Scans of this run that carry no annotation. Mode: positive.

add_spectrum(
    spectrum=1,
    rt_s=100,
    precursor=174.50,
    peak_mz=np.array([58.065, 59.061, 60.080, 70.065, 80.947, 84.080, 85.028, 103.039, 118.086, 130.087, 143.118, 157.098, 162.113, 163.118]),
    int=np.array([125, 234, 215, 358, 284, 238, 276, 292, 479, 157, 155, 204, 999, 158])
)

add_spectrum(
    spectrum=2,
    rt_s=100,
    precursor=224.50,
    peak_mz=np.array([80.946, 82.944, 90.975, 114.064, 144.101, 149.021, 158.963, 162.048, 187.056, 191.039, 203.051, 204.054, 205.062, 205.158]),
    int=np.array([298, 122, 183, 67, 272, 83, 68, 176, 73, 82, 999, 191, 123, 170])
)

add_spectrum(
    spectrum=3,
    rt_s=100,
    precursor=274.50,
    peak_mz=np.array([80.947, 82.944, 90.976, 149.022, 150.022, 160.033, 162.049, 165.013, 203.051, 204.054, 205.070, 216.921, 225.033, 226.950]),
    int=np.array([750, 290, 158, 730, 120, 287, 525, 150, 999, 129, 119, 163, 183, 147])
)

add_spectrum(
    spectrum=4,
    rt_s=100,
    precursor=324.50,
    peak_mz=np.array([80.949, 82.946, 90.978, 96.922, 136.047, 160.034, 162.050, 164.919, 191.040, 196.862, 203.053, 204.055, 216.923, 218.918]),
    int=np.array([441, 166, 103, 93, 113, 211, 346, 125, 245, 89, 999, 101, 260, 81])
)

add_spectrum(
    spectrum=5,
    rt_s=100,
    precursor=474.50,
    peak_mz=np.array([80.947, 160.034, 162.049, 191.041, 196.864, 198.861, 203.053, 216.922, 218.917, 226.950, 254.823, 256.819, 314.778, 445.120]),
    int=np.array([490, 537, 788, 474, 461, 491, 400, 999, 430, 643, 395, 660, 405, 436])
)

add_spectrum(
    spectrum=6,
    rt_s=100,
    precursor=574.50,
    peak_mz=np.array([160.035, 162.050, 191.041, 196.863, 203.053, 206.894, 216.922, 218.919, 226.949, 254.826, 256.821, 258.818, 372.741, 374.734]),
    int=np.array([455, 796, 570, 399, 413, 490, 917, 414, 516, 507, 999, 584, 544, 416])
)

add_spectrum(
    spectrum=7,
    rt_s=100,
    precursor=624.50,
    peak_mz=np.array([160.035, 162.050, 191.039, 203.054, 216.923, 226.953, 254.823, 256.821, 258.817, 355.070, 430.701, 432.699, 610.183, 611.191]),
    int=np.array([492, 615, 580, 715, 974, 605, 707, 999, 579, 515, 607, 625, 864, 509])
)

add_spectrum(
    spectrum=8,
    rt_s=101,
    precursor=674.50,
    peak_mz=np.array([162.049, 191.039, 203.052, 216.922, 226.952, 254.822, 256.819, 258.818, 365.104, 372.738, 430.692, 488.654, 490.651, 548.818]),
    int=np.array([480, 654, 999, 863, 538, 548, 998, 455, 438, 507, 467, 593, 585, 418])
)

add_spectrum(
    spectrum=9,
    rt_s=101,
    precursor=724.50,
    peak_mz=np.array([162.047, 191.039, 203.052, 216.920, 219.026, 226.948, 256.819, 280.087, 365.105, 383.113, 430.695, 432.686, 548.613, 706.786]),
    int=np.array([199, 223, 999, 337, 313, 232, 217, 187, 331, 224, 221, 319, 220, 192])
)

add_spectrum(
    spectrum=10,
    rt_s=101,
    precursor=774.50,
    peak_mz=np.array([203.051, 430.698, 432.692, 488.658, 490.652, 546.610, 548.611, 550.604, 604.571, 606.570, 608.567, 664.526, 666.528, 668.516]),
    int=np.array([999, 612, 657, 649, 570, 610, 779, 643, 668, 833, 724, 702, 692, 486])
)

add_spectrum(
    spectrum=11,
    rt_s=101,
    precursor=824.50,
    peak_mz=np.array([203.052, 365.104, 430.698, 432.694, 490.653, 548.608, 662.530, 664.525, 666.526, 668.529, 780.446, 782.457, 784.438, 802.420]),
    int=np.array([999, 288, 276, 302, 335, 277, 319, 389, 355, 277, 338, 402, 335, 295])
)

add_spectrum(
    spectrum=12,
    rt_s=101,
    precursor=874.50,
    peak_mz=np.array([203.053, 365.105, 383.115, 664.765, 778.456, 780.447, 782.442, 784.443, 794.455, 796.435, 798.422, 800.421, 857.546, 861.536]),
    int=np.array([999, 311, 519, 277, 433, 595, 571, 424, 308, 330, 362, 316, 393, 288])
)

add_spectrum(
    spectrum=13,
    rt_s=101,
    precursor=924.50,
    peak_mz=np.array([203.051, 365.104, 383.115, 778.450, 780.448, 782.444, 784.442, 786.435, 794.423, 796.420, 798.415, 800.416, 871.706, 904.566]),
    int=np.array([999, 417, 639, 346, 552, 389, 456, 369, 312, 603, 335, 488, 332, 356])
)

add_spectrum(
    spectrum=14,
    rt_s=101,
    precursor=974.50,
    peak_mz=np.array([203.051, 365.104, 664.536, 666.527, 778.438, 780.444, 782.438, 784.442, 786.441, 796.414, 798.408, 800.421, 802.434, 916.623]),
    int=np.array([612, 353, 347, 427, 430, 885, 999, 659, 479, 619, 348, 761, 334, 476])
)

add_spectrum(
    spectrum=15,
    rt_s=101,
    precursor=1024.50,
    peak_mz=np.array([203.053, 778.451, 780.447, 782.447, 784.439, 786.438, 794.425, 796.428, 798.408, 800.414, 802.400, 1004.521, 1014.287, 1016.275]),
    int=np.array([303, 594, 999, 981, 986, 428, 355, 411, 792, 645, 318, 324, 289, 439])
)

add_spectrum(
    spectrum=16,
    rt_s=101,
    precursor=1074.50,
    peak_mz=np.array([203.052, 383.120, 778.446, 780.444, 782.454, 784.437, 786.442, 796.428, 798.446, 865.519, 877.513, 881.491, 1052.361, 1061.516]),
    int=np.array([999, 708, 672, 842, 913, 872, 773, 808, 738, 733, 684, 686, 714, 671])
)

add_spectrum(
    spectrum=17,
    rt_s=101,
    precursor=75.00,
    peak_mz=np.array([53.003, 53.039, 55.055, 56.050, 57.057, 58.066, 59.061, 59.862, 60.045, 61.042, 70.066, 72.081]),
    int=np.array([50, 25, 106, 75, 51, 86, 651, 35, 999, 288, 102, 41])
)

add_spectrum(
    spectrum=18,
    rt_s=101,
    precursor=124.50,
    peak_mz=np.array([55.054, 56.049, 58.064, 59.072, 60.044, 70.065, 72.081, 80.948, 84.044, 90.055, 104.106, 114.065, 116.071, 118.085]),
    int=np.array([292, 128, 744, 246, 511, 999, 439, 152, 246, 216, 155, 266, 173, 755])
)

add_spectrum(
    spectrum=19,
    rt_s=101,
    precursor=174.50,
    peak_mz=np.array([59.061, 60.081, 70.065, 80.948, 84.080, 85.028, 90.977, 103.039, 118.086, 130.088, 143.118, 157.098, 162.113, 163.115]),
    int=np.array([228, 174, 269, 260, 158, 200, 117, 280, 444, 127, 135, 265, 999, 159])
)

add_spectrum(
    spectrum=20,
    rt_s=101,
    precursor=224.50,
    peak_mz=np.array([80.947, 82.944, 90.975, 96.921, 114.065, 144.101, 149.023, 158.963, 162.049, 191.039, 203.052, 204.055, 205.065, 205.158]),
    int=np.array([348, 145, 211, 69, 65, 312, 91, 86, 153, 92, 999, 255, 164, 131])
)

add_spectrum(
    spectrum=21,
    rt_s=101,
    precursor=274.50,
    peak_mz=np.array([80.948, 82.945, 90.977, 96.922, 104.992, 149.024, 150.024, 160.035, 162.051, 164.923, 165.014, 203.054, 216.926, 225.038]),
    int=np.array([971, 337, 205, 136, 140, 712, 100, 275, 543, 110, 151, 999, 135, 124])
)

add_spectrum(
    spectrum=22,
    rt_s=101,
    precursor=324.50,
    peak_mz=np.array([80.948, 82.946, 136.048, 158.962, 160.035, 162.051, 164.921, 191.040, 198.863, 203.053, 204.057, 206.894, 216.923, 218.922]),
    int=np.array([440, 172, 115, 101, 237, 420, 134, 229, 109, 999, 120, 104, 260, 105])
)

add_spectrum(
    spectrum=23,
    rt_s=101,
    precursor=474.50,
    peak_mz=np.array([80.947, 160.033, 162.049, 191.040, 196.864, 198.863, 206.894, 216.921, 226.949, 254.823, 256.820, 314.778, 341.017, 445.119]),
    int=np.array([421, 427, 824, 380, 353, 405, 395, 999, 516, 422, 654, 334, 375, 349])
)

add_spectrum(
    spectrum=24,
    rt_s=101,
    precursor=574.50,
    peak_mz=np.array([160.035, 162.050, 191.042, 196.867, 198.862, 206.894, 216.923, 218.920, 226.953, 254.823, 256.820, 258.819, 372.739, 374.737]),
    int=np.array([567, 917, 708, 379, 558, 351, 999, 341, 434, 560, 851, 668, 421, 341])
)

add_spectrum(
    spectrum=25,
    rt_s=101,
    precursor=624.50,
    peak_mz=np.array([162.050, 191.042, 203.053, 216.922, 226.950, 232.894, 254.826, 256.822, 258.817, 355.068, 372.741, 430.695, 432.695, 610.184]),
    int=np.array([533, 524, 662, 886, 416, 387, 491, 999, 435, 550, 395, 597, 452, 651])
)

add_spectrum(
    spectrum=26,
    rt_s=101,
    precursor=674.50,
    peak_mz=np.array([162.049, 191.039, 203.052, 216.923, 218.920, 254.825, 256.819, 258.816, 365.106, 372.734, 430.695, 488.655, 490.654, 548.602]),
    int=np.array([652, 678, 999, 939, 438, 544, 935, 490, 461, 559, 518, 641, 693, 441])
)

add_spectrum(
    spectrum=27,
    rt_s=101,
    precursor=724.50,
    peak_mz=np.array([162.048, 191.041, 203.052, 216.922, 218.921, 219.024, 226.950, 256.820, 280.091, 365.097, 548.608, 550.605, 685.671, 712.688]),
    int=np.array([308, 400, 999, 601, 237, 280, 281, 336, 234, 331, 297, 234, 230, 220])
)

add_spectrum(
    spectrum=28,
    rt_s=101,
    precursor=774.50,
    peak_mz=np.array([203.053, 430.696, 432.692, 488.650, 490.650, 546.611, 548.611, 604.571, 606.568, 608.563, 664.528, 666.526, 722.487, 724.481]),
    int=np.array([935, 534, 660, 658, 860, 639, 773, 537, 932, 756, 744, 999, 631, 595])
)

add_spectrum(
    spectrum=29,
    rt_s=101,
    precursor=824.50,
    peak_mz=np.array([203.053, 219.025, 383.115, 548.611, 606.576, 662.533, 664.528, 666.522, 724.490, 780.448, 782.439, 784.440, 802.413, 814.390]),
    int=np.array([999, 361, 443, 374, 334, 429, 455, 368, 385, 510, 513, 395, 526, 393])
)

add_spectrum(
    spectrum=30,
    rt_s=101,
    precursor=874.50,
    peak_mz=np.array([203.053, 365.106, 383.119, 680.518, 778.450, 780.452, 782.459, 784.448, 798.416, 802.421, 857.553, 861.541, 863.548, 866.689]),
    int=np.array([999, 417, 519, 457, 591, 774, 785, 630, 549, 393, 513, 514, 536, 401])
)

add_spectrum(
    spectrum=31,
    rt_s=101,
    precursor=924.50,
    peak_mz=np.array([203.053, 383.116, 768.579, 780.451, 782.446, 784.447, 786.442, 794.433, 796.415, 798.418, 800.411, 802.416, 863.554, 906.631]),
    int=np.array([999, 494, 377, 513, 493, 506, 688, 370, 626, 714, 568, 470, 377, 357])
)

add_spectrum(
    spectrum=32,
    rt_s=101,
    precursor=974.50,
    peak_mz=np.array([203.055, 664.533, 778.445, 780.442, 782.441, 784.438, 786.434, 796.414, 798.411, 800.410, 956.328, 958.329, 960.328, 966.630]),
    int=np.array([318, 305, 521, 677, 999, 585, 445, 483, 589, 395, 359, 331, 402, 309])
)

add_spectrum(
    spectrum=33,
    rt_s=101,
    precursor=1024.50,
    peak_mz=np.array([203.055, 778.445, 780.450, 782.444, 784.440, 786.451, 794.438, 796.423, 798.415, 800.423, 802.417, 1004.478, 1006.471, 1014.495]),
    int=np.array([500, 451, 855, 999, 755, 675, 369, 527, 717, 620, 360, 305, 323, 355])
)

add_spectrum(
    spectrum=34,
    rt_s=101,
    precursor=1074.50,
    peak_mz=np.array([203.052, 365.107, 780.440, 782.445, 784.449, 786.431, 796.424, 798.426, 800.416, 861.540, 1055.511, 1058.384, 1066.222, 1072.238]),
    int=np.array([683, 533, 926, 999, 574, 634, 490, 590, 491, 846, 664, 690, 621, 528])
)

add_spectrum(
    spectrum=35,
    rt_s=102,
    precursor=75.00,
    peak_mz=np.array([53.004, 55.055, 56.050, 57.059, 58.066, 58.885, 59.061, 59.863, 60.045, 61.041, 70.066, 72.080]),
    int=np.array([27, 61, 42, 59, 125, 22, 654, 36, 999, 331, 102, 55])
)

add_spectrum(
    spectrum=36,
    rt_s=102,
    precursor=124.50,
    peak_mz=np.array([55.054, 58.065, 59.073, 60.044, 70.065, 72.081, 80.947, 84.044, 84.080, 90.054, 104.107, 114.066, 116.071, 118.086]),
    int=np.array([302, 951, 265, 517, 999, 548, 157, 284, 149, 149, 202, 366, 203, 868])
)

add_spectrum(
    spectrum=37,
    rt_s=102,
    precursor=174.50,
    peak_mz=np.array([59.061, 60.081, 70.065, 80.948, 84.081, 85.029, 90.975, 103.040, 118.086, 130.088, 143.118, 157.097, 162.112, 163.115]),
    int=np.array([239, 175, 295, 280, 159, 176, 120, 246, 502, 165, 118, 241, 999, 131])
)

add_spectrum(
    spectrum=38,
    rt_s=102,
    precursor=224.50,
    peak_mz=np.array([80.947, 82.945, 90.976, 96.921, 114.068, 144.102, 149.023, 158.964, 162.050, 191.040, 203.053, 204.056, 205.064, 205.160]),
    int=np.array([352, 128, 209, 60, 73, 218, 64, 97, 159, 76, 999, 210, 109, 139])
)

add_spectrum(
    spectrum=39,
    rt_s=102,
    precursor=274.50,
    peak_mz=np.array([80.949, 82.946, 90.978, 149.026, 158.967, 160.036, 162.052, 164.923, 165.015, 203.055, 204.059, 216.926, 225.039, 226.954]),
    int=np.array([663, 260, 168, 759, 145, 253, 525, 134, 146, 999, 157, 196, 177, 147])
)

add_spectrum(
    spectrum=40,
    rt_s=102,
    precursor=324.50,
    peak_mz=np.array([80.949, 82.946, 136.049, 138.907, 160.035, 162.051, 164.922, 191.041, 198.862, 203.054, 204.056, 206.894, 208.891, 216.923]),
    int=np.array([458, 161, 100, 91, 177, 331, 149, 181, 98, 999, 101, 86, 86, 275])
)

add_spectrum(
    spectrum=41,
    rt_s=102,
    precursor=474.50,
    peak_mz=np.array([80.947, 160.035, 162.050, 191.042, 196.867, 198.862, 206.895, 216.924, 218.922, 226.954, 254.825, 256.822, 341.019, 445.123]),
    int=np.array([356, 360, 735, 390, 343, 372, 294, 999, 321, 495, 330, 460, 375, 328])
)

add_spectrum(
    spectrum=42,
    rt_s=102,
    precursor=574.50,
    peak_mz=np.array([160.035, 162.051, 191.042, 198.864, 206.896, 216.925, 218.921, 226.953, 254.828, 256.824, 258.820, 335.923, 372.734, 374.738]),
    int=np.array([558, 840, 596, 423, 496, 999, 434, 461, 567, 940, 652, 409, 475, 509])
)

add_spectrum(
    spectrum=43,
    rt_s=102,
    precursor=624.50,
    peak_mz=np.array([162.050, 191.039, 203.053, 216.923, 226.953, 254.823, 256.822, 258.818, 430.696, 432.696, 490.655, 610.183, 611.189, 612.182]),
    int=np.array([523, 465, 783, 929, 636, 917, 999, 624, 658, 543, 492, 822, 574, 486])
)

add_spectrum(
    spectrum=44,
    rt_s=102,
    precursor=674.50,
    peak_mz=np.array([162.050, 191.041, 203.053, 216.923, 226.951, 254.824, 256.821, 365.108, 400.828, 402.827, 430.695, 432.695, 488.658, 490.653]),
    int=np.array([721, 651, 999, 914, 680, 760, 771, 437, 465, 476, 555, 578, 877, 594])
)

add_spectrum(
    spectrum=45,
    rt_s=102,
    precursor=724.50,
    peak_mz=np.array([191.041, 203.054, 216.924, 219.029, 256.822, 365.106, 383.116, 402.836, 430.697, 432.698, 548.617, 558.641, 586.736, 722.699]),
    int=np.array([226, 999, 310, 377, 233, 236, 430, 209, 219, 211, 238, 224, 219, 245])
)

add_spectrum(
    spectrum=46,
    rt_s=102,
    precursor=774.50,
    peak_mz=np.array([203.054, 383.116, 430.700, 432.700, 488.659, 490.658, 546.617, 548.614, 604.573, 606.577, 608.573, 664.535, 666.522, 724.481]),
    int=np.array([999, 436, 548, 546, 579, 571, 419, 605, 566, 662, 523, 593, 643, 480])
)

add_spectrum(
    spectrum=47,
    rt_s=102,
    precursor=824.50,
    peak_mz=np.array([203.055, 219.029, 383.118, 488.660, 490.653, 606.566, 664.526, 666.531, 726.475, 780.450, 782.441, 802.424, 808.458, 812.505]),
    int=np.array([999, 322, 411, 269, 243, 263, 422, 251, 252, 380, 389, 349, 246, 242])
)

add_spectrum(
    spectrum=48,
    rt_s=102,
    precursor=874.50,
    peak_mz=np.array([203.052, 219.026, 383.112, 680.491, 778.461, 780.445, 782.442, 784.433, 792.462, 796.426, 855.529, 859.564, 861.527, 863.545]),
    int=np.array([999, 355, 310, 322, 354, 480, 573, 484, 308, 320, 297, 326, 304, 333])
)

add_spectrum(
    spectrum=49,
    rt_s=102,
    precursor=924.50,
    peak_mz=np.array([203.052, 383.113, 780.447, 784.443, 786.438, 792.472, 794.445, 796.434, 798.422, 800.414, 816.405, 900.568, 909.704, 918.636]),
    int=np.array([999, 507, 515, 559, 508, 543, 435, 714, 606, 479, 441, 488, 547, 486])
)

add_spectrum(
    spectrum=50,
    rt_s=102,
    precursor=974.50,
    peak_mz=np.array([203.055, 778.450, 780.443, 782.442, 784.445, 786.437, 792.479, 796.420, 800.409, 802.423, 952.677, 954.323, 956.324, 958.312]),
    int=np.array([488, 572, 806, 999, 882, 461, 451, 592, 559, 416, 381, 381, 485, 364])
)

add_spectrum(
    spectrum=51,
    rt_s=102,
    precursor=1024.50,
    peak_mz=np.array([203.057, 778.460, 780.444, 782.441, 784.449, 786.452, 788.440, 792.453, 794.414, 796.419, 798.428, 800.419, 1012.292, 1016.284]),
    int=np.array([366, 277, 820, 865, 999, 472, 279, 275, 403, 555, 379, 430, 327, 316])
)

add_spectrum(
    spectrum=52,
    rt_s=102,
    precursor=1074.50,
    peak_mz=np.array([203.057, 778.453, 780.455, 782.443, 784.442, 798.424, 820.738, 960.297, 1054.261, 1054.525, 1058.608, 1060.608, 1066.425, 1068.393]),
    int=np.array([751, 499, 882, 999, 829, 664, 512, 615, 563, 488, 646, 579, 715, 490])
)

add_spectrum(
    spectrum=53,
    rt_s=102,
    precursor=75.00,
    peak_mz=np.array([53.038, 55.053, 56.050, 57.057, 58.064, 58.879, 59.059, 59.860, 60.043, 60.670, 61.041, 69.045, 70.065, 72.080]),
    int=np.array([23, 48, 43, 54, 80, 30, 590, 30, 999, 22, 286, 23, 88, 60])
)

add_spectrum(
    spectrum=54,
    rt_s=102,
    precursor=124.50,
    peak_mz=np.array([55.054, 56.050, 58.065, 59.072, 60.044, 70.064, 72.080, 80.947, 84.044, 90.054, 104.107, 114.065, 116.069, 118.085]),
    int=np.array([296, 148, 848, 223, 648, 999, 546, 204, 317, 214, 197, 284, 138, 897])
)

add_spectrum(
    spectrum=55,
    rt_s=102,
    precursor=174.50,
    peak_mz=np.array([59.062, 60.081, 70.065, 80.948, 84.081, 85.029, 90.978, 103.040, 118.087, 130.088, 143.118, 157.099, 162.113, 163.117]),
    int=np.array([225, 188, 343, 283, 161, 232, 107, 229, 494, 140, 113, 256, 999, 139])
)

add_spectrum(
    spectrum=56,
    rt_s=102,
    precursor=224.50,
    peak_mz=np.array([80.947, 82.944, 90.976, 96.921, 144.101, 149.023, 157.097, 158.964, 162.049, 191.038, 203.052, 204.057, 205.066, 205.158]),
    int=np.array([326, 134, 226, 69, 202, 56, 60, 88, 189, 97, 999, 165, 87, 127])
)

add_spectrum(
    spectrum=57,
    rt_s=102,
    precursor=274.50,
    peak_mz=np.array([80.948, 82.946, 90.978, 149.025, 150.026, 158.965, 160.036, 162.052, 165.014, 203.055, 204.059, 216.924, 225.037, 226.952]),
    int=np.array([768, 232, 157, 769, 115, 126, 235, 522, 142, 999, 116, 163, 133, 130])
)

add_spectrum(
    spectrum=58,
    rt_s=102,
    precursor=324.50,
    peak_mz=np.array([80.947, 82.944, 90.975, 96.921, 136.047, 138.906, 160.034, 162.050, 164.920, 191.040, 203.053, 204.054, 206.897, 216.923]),
    int=np.array([688, 241, 142, 126, 129, 96, 200, 468, 206, 228, 999, 131, 107, 255])
)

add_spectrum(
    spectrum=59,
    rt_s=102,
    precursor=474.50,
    peak_mz=np.array([80.949, 160.035, 162.051, 191.042, 196.867, 198.865, 203.055, 216.924, 218.921, 226.953, 254.826, 256.822, 314.778, 341.020]),
    int=np.array([532, 405, 865, 409, 385, 450, 356, 999, 344, 409, 471, 523, 364, 432])
)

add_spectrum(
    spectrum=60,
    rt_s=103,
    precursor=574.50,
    peak_mz=np.array([160.033, 162.050, 191.039, 196.864, 198.861, 203.054, 206.895, 216.922, 226.952, 254.825, 256.820, 258.818, 372.739, 374.736]),
    int=np.array([574, 956, 584, 443, 511, 560, 533, 999, 684, 497, 944, 518, 469, 462])
)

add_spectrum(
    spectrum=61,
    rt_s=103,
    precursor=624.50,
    peak_mz=np.array([162.050, 191.041, 203.051, 216.924, 226.951, 254.824, 256.822, 258.818, 355.068, 372.738, 430.696, 432.693, 490.650, 610.189]),
    int=np.array([432, 457, 648, 865, 577, 721, 999, 494, 544, 476, 598, 459, 407, 479])
)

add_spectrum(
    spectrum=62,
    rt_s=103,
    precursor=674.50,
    peak_mz=np.array([162.050, 191.040, 203.052, 216.922, 218.919, 226.952, 254.823, 256.821, 258.818, 374.733, 430.697, 488.657, 490.650, 548.620]),
    int=np.array([537, 663, 999, 988, 428, 568, 787, 983, 488, 412, 494, 675, 612, 417])
)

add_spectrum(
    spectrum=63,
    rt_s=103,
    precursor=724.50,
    peak_mz=np.array([191.042, 203.054, 216.923, 219.029, 226.953, 256.823, 280.095, 430.698, 548.616, 550.615, 586.734, 596.760, 608.778, 722.702]),
    int=np.array([444, 999, 551, 414, 443, 356, 299, 359, 372, 339, 295, 323, 306, 344])
)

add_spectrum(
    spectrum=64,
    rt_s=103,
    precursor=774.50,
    peak_mz=np.array([203.054, 430.702, 432.696, 488.659, 490.652, 546.618, 548.612, 550.607, 604.573, 606.572, 608.570, 662.533, 664.534, 668.526]),
    int=np.array([999, 707, 758, 774, 714, 715, 897, 648, 695, 863, 948, 639, 781, 698])
)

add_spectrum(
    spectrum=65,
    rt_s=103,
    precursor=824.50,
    peak_mz=np.array([203.052, 219.025, 383.116, 488.655, 490.652, 546.612, 606.562, 664.525, 666.526, 780.450, 782.450, 784.456, 802.433, 808.460]),
    int=np.array([999, 376, 372, 246, 243, 285, 267, 344, 310, 242, 391, 295, 426, 262])
)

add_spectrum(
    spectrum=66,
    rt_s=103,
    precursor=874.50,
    peak_mz=np.array([203.052, 219.029, 383.114, 664.524, 676.553, 780.445, 782.444, 784.444, 796.417, 798.422, 857.546, 859.543, 861.564, 869.549]),
    int=np.array([999, 455, 415, 399, 403, 862, 812, 554, 432, 732, 448, 483, 457, 389])
)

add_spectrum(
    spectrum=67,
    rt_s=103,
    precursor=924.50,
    peak_mz=np.array([203.052, 383.113, 668.518, 722.501, 778.446, 782.439, 784.437, 792.457, 794.422, 796.424, 798.423, 800.411, 905.585, 911.625]),
    int=np.array([999, 550, 413, 406, 391, 693, 679, 403, 436, 583, 837, 553, 439, 416])
)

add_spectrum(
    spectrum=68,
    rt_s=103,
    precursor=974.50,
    peak_mz=np.array([203.056, 778.454, 780.445, 782.445, 784.450, 786.449, 788.451, 794.431, 796.422, 798.416, 800.411, 802.419, 956.333, 958.329]),
    int=np.array([438, 357, 794, 999, 599, 491, 331, 316, 910, 769, 554, 323, 333, 427])
)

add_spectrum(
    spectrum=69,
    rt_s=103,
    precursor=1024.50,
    peak_mz=np.array([203.053, 383.118, 778.468, 780.447, 782.438, 784.447, 786.452, 790.463, 794.431, 796.423, 798.422, 800.417, 804.429, 863.543]),
    int=np.array([603, 350, 319, 704, 999, 732, 505, 385, 400, 419, 531, 394, 305, 341])
)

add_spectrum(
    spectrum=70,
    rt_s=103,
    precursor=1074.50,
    peak_mz=np.array([203.052, 780.453, 782.448, 784.443, 786.435, 796.433, 800.423, 837.658, 877.513, 1057.526, 1059.420, 1065.580, 1066.451, 1070.459]),
    int=np.array([442, 999, 922, 545, 377, 557, 398, 378, 414, 369, 388, 390, 428, 381])
)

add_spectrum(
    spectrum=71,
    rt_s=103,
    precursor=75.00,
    peak_mz=np.array([53.003, 55.055, 56.051, 57.059, 58.066, 59.061, 59.863, 60.045, 61.041, 70.066, 72.081]),
    int=np.array([23, 66, 35, 46, 99, 577, 71, 999, 300, 81, 33])
)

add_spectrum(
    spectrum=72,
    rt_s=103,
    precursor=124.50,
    peak_mz=np.array([55.053, 56.049, 58.064, 59.071, 60.044, 70.065, 72.080, 80.947, 84.044, 90.054, 104.106, 114.066, 116.070, 118.087]),
    int=np.array([258, 156, 972, 303, 572, 999, 500, 230, 282, 195, 156, 298, 170, 923])
)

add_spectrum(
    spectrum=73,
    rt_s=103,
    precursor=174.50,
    peak_mz=np.array([59.061, 60.081, 70.065, 80.948, 84.081, 85.029, 90.978, 103.040, 118.087, 130.088, 143.118, 157.098, 162.114, 163.117]),
    int=np.array([180, 163, 308, 274, 166, 201, 98, 219, 462, 130, 143, 246, 999, 145])
)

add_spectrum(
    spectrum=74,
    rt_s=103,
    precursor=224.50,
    peak_mz=np.array([80.948, 82.945, 90.977, 144.101, 149.024, 158.964, 162.050, 164.921, 191.041, 203.053, 204.055, 205.067, 205.160, 220.182]),
    int=np.array([320, 145, 234, 187, 103, 122, 190, 79, 89, 999, 172, 114, 170, 79])
)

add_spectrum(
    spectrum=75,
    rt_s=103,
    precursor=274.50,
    peak_mz=np.array([80.947, 82.944, 90.976, 96.921, 104.991, 138.906, 149.024, 150.021, 160.035, 162.050, 165.014, 203.052, 216.923, 226.951]),
    int=np.array([965, 354, 218, 136, 138, 132, 858, 168, 272, 540, 145, 999, 216, 143])
)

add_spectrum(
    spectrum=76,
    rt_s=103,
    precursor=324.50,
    peak_mz=np.array([80.948, 82.945, 90.977, 96.922, 138.906, 160.034, 162.049, 164.921, 191.040, 198.862, 203.053, 206.894, 216.922, 218.921]),
    int=np.array([482, 171, 96, 110, 123, 150, 340, 139, 225, 91, 999, 125, 288, 121])
)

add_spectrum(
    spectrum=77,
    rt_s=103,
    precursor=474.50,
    peak_mz=np.array([80.948, 162.052, 191.041, 196.866, 198.864, 216.924, 218.920, 226.953, 254.826, 256.823, 314.779, 341.021, 429.089, 445.123]),
    int=np.array([392, 619, 335, 361, 394, 999, 334, 599, 382, 587, 356, 368, 396, 572])
)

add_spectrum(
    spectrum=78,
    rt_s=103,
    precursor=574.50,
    peak_mz=np.array([162.050, 191.041, 198.864, 203.054, 206.895, 216.923, 226.954, 254.827, 256.822, 258.820, 335.923, 372.738, 374.735, 382.765]),
    int=np.array([590, 532, 395, 625, 359, 871, 454, 819, 999, 553, 329, 439, 346, 328])
)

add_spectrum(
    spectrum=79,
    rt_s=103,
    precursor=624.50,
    peak_mz=np.array([162.051, 191.040, 196.867, 198.862, 203.053, 216.924, 226.953, 232.897, 254.826, 256.823, 258.819, 432.697, 434.691, 610.179]),
    int=np.array([623, 508, 376, 446, 543, 805, 494, 377, 819, 999, 476, 508, 401, 665])
)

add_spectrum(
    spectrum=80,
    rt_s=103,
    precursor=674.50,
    peak_mz=np.array([191.043, 203.054, 216.924, 226.953, 254.826, 256.824, 258.822, 374.738, 432.691, 488.654, 490.656, 492.650, 528.770, 548.611]),
    int=np.array([659, 999, 966, 657, 560, 961, 438, 467, 604, 604, 596, 617, 396, 477])
)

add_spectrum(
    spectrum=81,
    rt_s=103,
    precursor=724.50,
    peak_mz=np.array([162.051, 191.042, 203.053, 216.923, 218.919, 219.027, 226.954, 254.824, 383.122, 430.696, 548.608, 550.610, 567.733, 722.703]),
    int=np.array([239, 255, 999, 538, 259, 294, 304, 241, 247, 255, 296, 243, 260, 273])
)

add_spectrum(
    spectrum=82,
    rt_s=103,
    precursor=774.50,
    peak_mz=np.array([203.052, 430.697, 488.656, 490.654, 546.615, 548.612, 550.612, 604.573, 606.568, 608.567, 610.564, 664.528, 666.527, 668.522]),
    int=np.array([872, 579, 685, 806, 597, 999, 696, 766, 859, 864, 569, 814, 863, 601])
)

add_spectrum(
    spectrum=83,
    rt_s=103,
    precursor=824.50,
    peak_mz=np.array([203.053, 219.025, 383.119, 488.653, 490.652, 546.619, 548.616, 550.612, 664.541, 666.524, 780.453, 782.438, 784.435, 802.414]),
    int=np.array([999, 366, 361, 338, 379, 320, 370, 371, 411, 685, 460, 436, 335, 386])
)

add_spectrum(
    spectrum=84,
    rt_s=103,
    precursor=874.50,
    peak_mz=np.array([203.053, 219.026, 383.119, 674.557, 684.498, 685.678, 740.459, 778.450, 780.461, 782.434, 784.436, 792.460, 854.523, 857.554]),
    int=np.array([999, 294, 443, 221, 219, 256, 212, 298, 264, 420, 354, 240, 218, 214])
)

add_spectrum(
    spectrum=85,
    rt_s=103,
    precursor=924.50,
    peak_mz=np.array([203.054, 782.453, 784.457, 786.445, 788.457, 790.490, 794.449, 796.423, 798.414, 802.504, 804.428, 810.551, 855.559, 887.562]),
    int=np.array([504, 640, 543, 427, 419, 372, 353, 999, 837, 335, 362, 511, 359, 363])
)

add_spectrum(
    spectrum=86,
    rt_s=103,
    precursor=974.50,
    peak_mz=np.array([203.054, 778.450, 780.442, 782.446, 784.445, 786.433, 796.415, 798.418, 800.423, 826.493, 954.316, 956.319, 960.316, 962.329]),
    int=np.array([359, 340, 834, 999, 497, 487, 487, 877, 573, 305, 313, 348, 297, 290])
)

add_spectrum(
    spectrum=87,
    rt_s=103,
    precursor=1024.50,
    peak_mz=np.array([203.054, 778.451, 780.450, 782.448, 784.441, 786.450, 794.439, 796.427, 798.417, 800.425, 814.421, 914.553, 1002.657, 1005.555]),
    int=np.array([468, 500, 999, 897, 916, 569, 371, 855, 671, 616, 307, 297, 287, 299])
)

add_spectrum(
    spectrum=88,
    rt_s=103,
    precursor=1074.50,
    peak_mz=np.array([203.054, 219.029, 383.117, 778.451, 780.447, 782.438, 784.440, 796.416, 798.421, 855.543, 861.529, 863.552, 1066.507, 1068.577]),
    int=np.array([999, 541, 567, 503, 732, 842, 567, 886, 861, 477, 516, 530, 502, 449])
)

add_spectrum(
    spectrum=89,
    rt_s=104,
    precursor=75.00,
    peak_mz=np.array([55.053, 56.048, 57.056, 58.064, 59.059, 59.858, 59.935, 60.043, 61.040, 70.064, 72.080]),
    int=np.array([81, 63, 23, 51, 649, 33, 21, 999, 289, 67, 27])
)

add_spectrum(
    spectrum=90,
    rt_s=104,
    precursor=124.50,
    peak_mz=np.array([55.054, 58.065, 59.071, 60.044, 61.039, 70.065, 72.080, 80.947, 84.043, 90.054, 104.106, 114.066, 116.070, 118.085]),
    int=np.array([354, 984, 249, 735, 184, 999, 578, 333, 357, 266, 308, 401, 258, 958])
)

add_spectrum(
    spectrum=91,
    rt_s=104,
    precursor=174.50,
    peak_mz=np.array([58.066, 59.062, 60.082, 70.066, 80.949, 84.082, 85.029, 90.978, 103.041, 118.088, 143.118, 157.098, 162.114, 163.118]),
    int=np.array([123, 183, 149, 315, 255, 142, 177, 92, 180, 411, 92, 222, 999, 117])
)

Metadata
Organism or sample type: Homo sapiens
Instrument: TripleTOF 5600+
Sample: clinical group: NASH with hepatocellular carcinoma; method: SWATH positive mode; material: serum
Title: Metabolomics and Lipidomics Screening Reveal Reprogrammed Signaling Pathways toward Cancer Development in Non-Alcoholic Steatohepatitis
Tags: NASH, HCC, Cancer, Metabolomics
